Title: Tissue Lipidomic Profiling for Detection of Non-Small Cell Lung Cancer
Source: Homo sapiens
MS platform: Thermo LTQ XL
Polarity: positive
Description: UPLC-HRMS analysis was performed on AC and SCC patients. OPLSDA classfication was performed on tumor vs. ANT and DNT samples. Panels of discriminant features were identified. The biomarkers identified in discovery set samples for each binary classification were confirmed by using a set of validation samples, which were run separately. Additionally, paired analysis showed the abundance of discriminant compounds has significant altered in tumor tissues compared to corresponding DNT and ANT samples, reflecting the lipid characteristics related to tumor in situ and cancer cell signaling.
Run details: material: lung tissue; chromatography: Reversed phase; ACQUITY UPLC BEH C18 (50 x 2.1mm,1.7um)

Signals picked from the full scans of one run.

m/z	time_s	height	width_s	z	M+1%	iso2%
650.433	83	2.9e6	8	-	-	-
584.468	85	3.5e6	9	-	-	-
270.313	87	3.9e6	8	-	-	-
354.296	89	4.0e6	11	-	-	-
540.442	89	4.0e6	15	-	-	-
336.323	89	3.9e6	11	-	-	-
452.389	93	4.3e6	10	-	-	-
301.290	94	4.0e6	12	-	-	-
385.348	101	2.2e6	14	-	-	-
296.293	106	3.4e6	16	-	-	-
166.085	107	2.6e6	10	-	-	-
546.433	116	4.3e6	9	-	-	-
431.310	116	3.1e6	9	-	-	-
835.579	120	4.1e6	6	-	-	-
118.086	121	2.6e6	38	-	-	-
300.287	125	2.9e6	8	-	-	-
792.557	127	3.0e6	9	-	-	-
281.265	127	2.1e6	8	-	-	-
318.298	129	2.7e6	10	-	-	-
591.577	130	3.7e6	10	-	-	-
553.401	132	2.7e6	8	-	-	-
500.463	133	3.8e6	9	-	-	-
319.298	135	3.7e6	10	-	-	-
149.022	137	4.3e6	15	-	-	-
104.107	138	3.0e6	17	-	-	-
123.055	141	3.6e6	12	-	-	-
615.952	142	4.1e6	9	-	-	-
571.927	142	3.7e6	7	-	-	-
407.330	144	2.6e6	13	-	-	-
490.423	145	3.1e6	10	-	-	-
103.111	145	2.9e6	79	-	-	-
479.371	152	4.3e6	8	-	-	-
385.349	152	2.6e6	25	-	-	-
118.086	152	1.9e6	14	-	-	-
276.214	158	2.3e6	8	-	-	-
474.320	162	2.1e6	7	-	-	-
484.434	164	4.0e6	7	-	-	-
130.159	167	4.1e6	35	-	-	-
132.101	167	2.8e6	21	-	-	-
511.454	168	2.7e6	9	-	-	-
102.128	168	2.3e6	21	-	-	-
536.465	174	3.9e6	12	-	-	-
103.112	174	3.1e6	27	-	-	-
118.086	174	2.3e6	15	-	-	-
104.107	175	1.8e6	11	-	-	-
103.847	178	2.6e6	5	-	-	-
488.391	183	3.6e6	13	-	-	-
303.302	185	2.0e6	12	-	-	-
528.495	187	4.2e6	14	-	-	-
606.444	187	3.7e6	10	-	-	-
123.055	187	2.1e6	19	-	-	-
580.429	189	3.0e6	13	-	-	-
112.086	190	2.7e6	13	-	-	-
116.070	191	3.7e6	20	-	-	-
550.388	195	2.9e6	9	-	-	-
798.559	210	3.2e6	11	-	-	-
385.272	211	2.5e6	19	-	-	-
102.128	217	2.8e6	18	-	-	-
116.070	219	3.1e6	16	-	-	-
368.387	223	4.1e6	13	-	-	-
429.403	225	2.4e6	18	-	-	-
800.575	228	2.5e6	11	-	-	-
672.470	230	2.7e6	9	-	-	-
361.272	231	3.3e6	11	-	-	-
812.539	232	3.9e6	14	-	-	-
448.390	232	2.9e6	12	-	-	-
116.070	234	3.2e6	18	-	-	-
123.055	239	2.6e6	31	-	-	-
130.159	241	3.4e6	19	-	-	-
608.462	242	4.2e6	20	-	-	-
894.596	244	4.0e6	7	-	-	-
385.348	245	4.2e6	61	-	-	-
624.518	245	3.2e6	7	-	-	-
771.512	248	4.1e6	25	-	-	-
687.540	248	3.1e6	15	-	-	-
338.274	253	2.8e6	11	-	-	-
130.158	255	2.7e6	5	-	-	-
806.553	256	3.8e6	18	-	-	-
728.518	257	3.7e6	23	-	-	-
821.524	258	3.7e6	13	-	-	-
864.581	263	4.2e6	12	-	-	-
779.534	264	3.8e6	15	-	-	-
256.261	266	3.1e6	19	-	-	-
429.368	268	3.8e6	24	-	-	-
340.290	270	3.2e6	18	-	-	-
361.269	273	2.7e6	13	-	-	-
311.255	275	3.5e6	16	-	-	-
814.549	275	3.2e6	22	-	-	-
310.307	278	3.0e6	20	-	-	-
762.499	278	2.6e6	13	-	-	-
900.551	279	4.0e6	11	-	-	-
774.556	284	4.0e6	19	-	-	-
275.208	285	3.2e6	18	-	-	-
541.496	286	3.2e6	13	-	-	-
280.260	290	2.7e6	5	-	-	-
130.048	294	3.7e6	10	-	-	-
752.510	294	3.3e6	9	-	-	-
768.539	294	3.2e6	5	-	-	-
189.132	296	2.3e6	10	-	-	-
652.540	299	4.4e6	10	-	-	-
137.043	299	3.0e6	13	-	-	-
752.547	300	4.4e6	10	-	-	-
275.208	307	2.7e6	6	-	-	-
785.506	308	3.0e6	5	-	-	-
283.279	312	3.0e6	15	-	-	-
235.177	316	3.3e6	27	-	-	-
275.208	318	2.5e6	11	-	-	-
102.127	319	3.1e6	14	-	-	-
429.368	319	3.1e6	18	-	-	-
879.569	321	3.6e6	13	-	-	-
549.482	321	2.8e6	12	-	-	-
130.157	323	3.7e6	23	-	-	-
785.506	323	2.0e6	12	-	-	-
124.998	323	1.6e6	8	-	-	-
280.260	325	2.3e6	12	-	-	-
600.499	326	2.6e6	8	-	-	-
355.280	330	4.0e6	7	-	-	-
722.502	333	3.3e6	11	-	-	-
406.324	334	3.2e6	26	-	-	-
275.209	334	2.6e6	7	-	-	-
235.177	335	3.3e6	6	-	-	-
313.269	335	3.1e6	12	-	-	-
175.888	343	4.3e6	14	-	-	-
537.499	353	3.1e6	7	-	-	-
159.039	354	4.3e6	27	-	-	-
195.636	354	2.5e6	8	-	-	-
103.110	373	4.2e6	23	-	-	-
185.054	387	2.8e6	33	-	-	-
551.496	390	3.0e6	10	-	-	-
690.533	391	4.4e6	22	-	-	-
575.494	403	2.9e6	17	-	-	-
822.587	407	4.2e6	20	-	-	-
813.597	407	3.1e6	13	-	-	-
693.552	409	3.9e6	16	-	-	-
863.551	411	4.3e6	22	-	-	-
807.560	411	4.1e6	12	-	-	-
124.998	416	3.7e6	12	-	-	-
103.110	421	4.3e6	20	-	-	-
792.543	421	3.1e6	15	-	-	-
384.341	421	2.9e6	13	-	-	-
572.480	427	3.5e6	15	-	-	-
781.581	430	3.5e6	18	-	-	-
484.274	438	3.0e6	14	-	-	-
719.594	438	3.0e6	11	-	-	-
769.546	440	3.6e6	23	-	-	-
746.522	448	4.2e6	9	-	-	-
756.539	448	2.8e6	6	-	-	-
183.887	449	2.4e6	9	-	-	-
185.054	453	4.1e6	18	-	-	-
159.039	453	3.4e6	27	-	-	-
190.140	462	3.0e6	29	-	-	-
762.537	462	2.9e6	9	-	-	-
769.545	467	3.3e6	15	-	-	-
788.534	473	3.4e6	23	-	-	-
103.110	478	3.7e6	17	-	-	-
185.054	479	4.2e6	21	-	-	-
762.524	484	3.1e6	12	-	-	-
196.644	484	3.0e6	18	-	-	-
753.550	491	4.2e6	29	-	-	-
740.539	492	3.7e6	13	-	-	-
103.110	492	2.8e6	5	-	-	-
540.527	494	4.2e6	28	-	-	-
865.567	494	4.1e6	13	-	-	-
776.545	496	4.4e6	25	-	-	-
748.516	497	3.2e6	8	-	-	-
658.530	499	3.4e6	19	-	-	-
733.545	504	3.5e6	6	-	-	-
103.110	509	3.2e6	17	-	-	-
124.998	516	3.5e6	10	-	-	-
815.613	519	4.3e6	16	-	-	-
882.593	525	2.8e6	17	-	-	-
755.556	526	3.4e6	8	-	-	-
788.533	528	3.0e6	12	-	-	-
811.653	528	2.8e6	12	-	-	-
159.039	534	2.5e6	7	-	-	-
842.577	535	2.6e6	17	-	-	-
815.613	540	3.1e6	10	-	-	-
814.546	542	3.4e6	15	-	-	-
769.580	545	3.3e6	12	-	-	-
339.284	545	3.3e6	14	-	-	-
664.447	546	3.9e6	16	-	-	-
812.533	547	2.6e6	12	-	-	-
811.654	548	3.3e6	15	-	-	-
185.074	549	2.5e6	6	-	-	-
849.644	550	3.4e6	12	-	-	-
384.342	552	4.3e6	55	-	-	-
124.998	552	2.5e6	6	-	-	-
840.564	553	3.2e6	9	-	-	-
809.577	555	3.3e6	12	-	-	-
538.513	557	2.3e6	8	-	-	-
827.652	561	4.0e6	16	-	-	-
774.621	568	3.2e6	12	-	-	-
368.420	571	2.8e6	15	-	-	-
823.630	575	2.2e6	7	-	-	-
774.557	577	3.3e6	8	-	-	-
664.448	577	2.8e6	12	-	-	-
705.577	578	3.0e6	14	-	-	-
734.591	579	4.3e6	10	-	-	-
809.641	583	2.8e6	10	-	-	-
185.055	590	3.5e6	11	-	-	-
